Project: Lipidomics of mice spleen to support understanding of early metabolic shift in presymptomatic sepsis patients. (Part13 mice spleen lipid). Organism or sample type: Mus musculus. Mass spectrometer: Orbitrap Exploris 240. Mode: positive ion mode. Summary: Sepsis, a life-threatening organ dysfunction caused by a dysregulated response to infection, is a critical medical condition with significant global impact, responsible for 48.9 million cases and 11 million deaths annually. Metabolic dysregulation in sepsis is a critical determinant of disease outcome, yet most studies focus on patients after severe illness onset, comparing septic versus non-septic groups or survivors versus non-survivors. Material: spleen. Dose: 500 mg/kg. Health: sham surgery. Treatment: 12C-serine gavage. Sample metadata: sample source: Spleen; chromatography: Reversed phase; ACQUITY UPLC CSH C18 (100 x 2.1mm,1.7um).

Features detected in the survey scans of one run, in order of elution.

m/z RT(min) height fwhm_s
732.617 14.94 1.1e6 6
1364.278 14.94 1.0e6 5
800.716 14.94 6.1e5 7
753.546 14.94 4.3e5 6
788.678 14.95 5.5e5 8
786.701 14.95 5.0e5 7
757.649 14.95 3.6e5 5
1147.327 14.96 6.4e5 5
1146.326 14.96 5.5e5 5
819.619 14.98 2.7e5 3
793.613 14.98 2.6e5 5
833.584 14.99 1.5e6 4
1398.266 14.99 8.9e5 16
840.686 14.99 7.4e5 3
1455.330 14.99 4.1e5 17
816.602 14.99 4.1e5 4
794.620 14.99 3.2e5 5
1275.429 14.99 2.8e5 3
1404.262 15.00 2.7e5 16
1274.429 15.00 2.0e5 3
1082.383 15.04 1.5e6 3
1040.282 15.05 5.0e5 3
1403.263 15.05 4.8e5 17
1454.330 15.05 3.3e5 17
652.661 15.07 4.0e5 5
1297.347 15.07 3.5e5 9
1458.331 15.07 2.6e5 17
674.643 15.07 2.4e5 3
540.447 15.07 2.3e5 46
838.670 15.08 7.0e5 4
1366.439 15.08 6.0e5 4
1378.444 15.08 4.8e5 4
1364.436 15.08 4.0e5 4
805.737 15.08 2.9e5 3
1377.438 15.08 2.8e5 3
203.086 15.08 2.8e5 5
1296.349 15.08 2.5e5 11
776.235 15.08 2.1e5 3
658.511 15.08 2.0e5 42
602.447 15.08 1.8e5 9
826.671 15.09 3.0e5 4
804.735 15.09 2.7e5 4
782.082 15.09 2.5e5 3
882.733 15.09 2.2e5 4
813.758 15.09 2.1e5 4
1339.305 15.10 5.1e5 15
920.312 15.10 3.5e5 4
1251.249 15.11 7.0e5 7
853.682 15.11 2.8e5 5
1464.992 15.11 2.3e5 7
1278.366 15.11 2.0e5 3
1352.344 15.12 4.2e5 3
1408.413 15.12 1.8e5 3
926.759 15.13 2.6e5 3
875.652 15.13 1.9e5 4
664.662 15.13 1.9e5 3
1248.250 15.14 7.0e5 7
1252.248 15.14 5.0e5 7
1414.975 15.14 3.4e5 5
870.694 15.14 2.5e5 3
874.726 15.14 2.0e5 5
1491.008 15.17 1.4e6 5
1445.944 15.18 4.2e5 4
1110.361 15.18 3.1e5 4
1423.965 15.18 2.6e5 5
1489.319 15.18 1.8e5 33
992.267 15.19 1.8e5 5
1038.357 15.21 6.3e5 3
757.649 15.21 6.1e5 6
1349.448 15.21 2.4e5 3
992.882 15.21 2.3e5 3
990.776 15.21 2.1e5 5
740.676 15.21 1.7e5 24
1293.386 15.22 1.8e6 3
1471.960 15.22 1.5e6 5
1292.385 15.22 1.4e6 3
1449.980 15.22 9.9e5 4
670.635 15.22 5.6e5 3
675.591 15.22 4.3e5 4
936.823 15.22 2.9e5 6
1493.931 15.22 2.7e5 3
691.564 15.22 2.3e5 3
1487.929 15.23 2.0e5 5
1356.310 15.24 1.8e5 9
841.746 15.26 8.9e5 4
841.246 15.26 4.4e5 3
459.362 15.27 1.8e5 17
906.850 15.28 2.2e5 8
1466.493 15.29 1.9e6 4
1493.022 15.29 1.0e6 4
1452.461 15.29 5.2e5 3
1451.456 15.29 3.2e5 3
1438.455 15.29 3.1e5 3
1497.975 15.29 1.9e5 4
1156.402 15.30 1.2e6 3
712.645 15.32 3.7e5 14
1114.300 15.32 2.3e5 3
717.601 15.32 2.1e5 12
768.708 15.32 2.1e5 7
1426.370 15.33 2.0e5 3
1019.760 15.37 1.7e5 3
994.330 15.38 1.9e5 6
926.760 15.40 2.4e5 4
1447.960 15.40 2.3e5 6
870.696 15.41 2.7e5 5
764.589 15.41 2.1e5 3
1128.316 15.42 1.4e6 3
878.256 15.42 1.3e6 4
1443.007 15.42 1.0e6 7
1366.404 15.42 7.6e5 4
1184.379 15.42 2.0e5 4
798.676 15.44 4.3e5 4
1185.380 15.44 2.4e5 3
1473.976 15.45 1.0e6 5
1451.995 15.45 6.5e5 5
1112.375 15.46 3.6e5 4
710.395 15.46 2.0e5 11
756.702 15.47 7.1e5 4
1495.037 15.48 1.2e6 5
623.002 15.48 3.3e5 4
1478.010 15.48 2.0e5 5
1230.420 15.53 8.4e5 3
915.265 15.58 2.1e6 4
961.818 15.58 4.5e5 4
481.413 15.58 3.4e5 4
1440.422 15.62 3.9e5 3
1101.803 15.64 2.8e5 4
1202.334 15.65 8.7e5 4
1258.396 15.65 1.8e5 3
1203.335 15.66 1.0e6 4
1445.022 15.66 4.9e5 6
1475.991 15.66 4.0e5 5
1471.037 15.67 1.9e6 5
1454.012 15.67 2.2e5 5
1186.395 15.68 2.1e5 4
922.766 15.69 1.9e6 4
908.749 15.69 1.6e6 4
901.647 15.69 1.4e6 4
863.691 15.69 6.3e5 3
1497.053 15.69 5.5e5 4
921.744 15.69 3.3e5 3
907.731 15.69 1.7e5 4
796.740 15.70 2.2e5 8
745.628 15.70 1.7e5 7
740.677 15.72 3.9e5 7
778.611 15.72 2.0e5 3
1304.439 15.74 6.4e5 3
1138.810 15.77 2.0e5 3
637.018 15.82 3.0e5 4
844.739 15.84 2.2e5 7
870.755 15.85 5.8e5 7
875.709 15.85 3.4e5 7
1276.354 15.86 6.6e5 4
1333.416 15.86 2.1e5 3
891.685 15.86 2.0e5 6
1447.038 15.87 2.6e5 5
1473.054 15.88 2.5e5 5
896.770 15.89 1.2e6 5
901.726 15.89 5.9e5 5
917.700 15.89 4.2e5 4
938.816 15.89 2.4e5 5
924.801 15.89 2.2e5 3
683.601 15.90 1.1e6 10
952.833 15.90 4.7e5 5
926.815 15.90 2.5e5 7
726.643 15.90 2.2e5 4
728.659 15.92 1.6e6 10
721.553 15.92 1.5e6 9
1379.459 15.92 5.3e5 3
1378.457 15.93 3.7e5 3
920.770 15.93 3.0e5 5
741.652 15.93 2.8e5 5
989.848 15.94 4.4e5 4
495.428 15.94 3.6e5 4
946.785 15.95 2.0e5 6
862.771 15.98 2.0e5 3
824.765 15.99 7.7e5 5
903.727 15.99 3.5e5 12
1026.293 16.00 1.9e6 4
898.772 16.00 5.8e5 12
954.834 16.00 2.5e5 13
919.702 16.00 2.5e5 11
1350.372 16.05 5.0e5 4
1407.436 16.05 2.0e5 4
768.708 16.06 4.9e5 8
922.786 16.06 3.4e5 5
927.741 16.06 1.8e5 5
897.774 16.07 2.1e5 5
901.726 16.07 1.9e5 5
952.832 16.07 1.7e5 3
1452.477 16.09 2.3e5 3
876.801 16.09 2.2e5 7
820.738 16.10 4.3e5 8
825.695 16.10 2.5e5 6
794.723 16.10 2.5e5 8
846.755 16.12 1.3e6 5
851.710 16.12 6.8e5 5
902.817 16.12 5.1e5 5
867.685 16.12 4.6e5 4
888.802 16.12 2.8e5 5
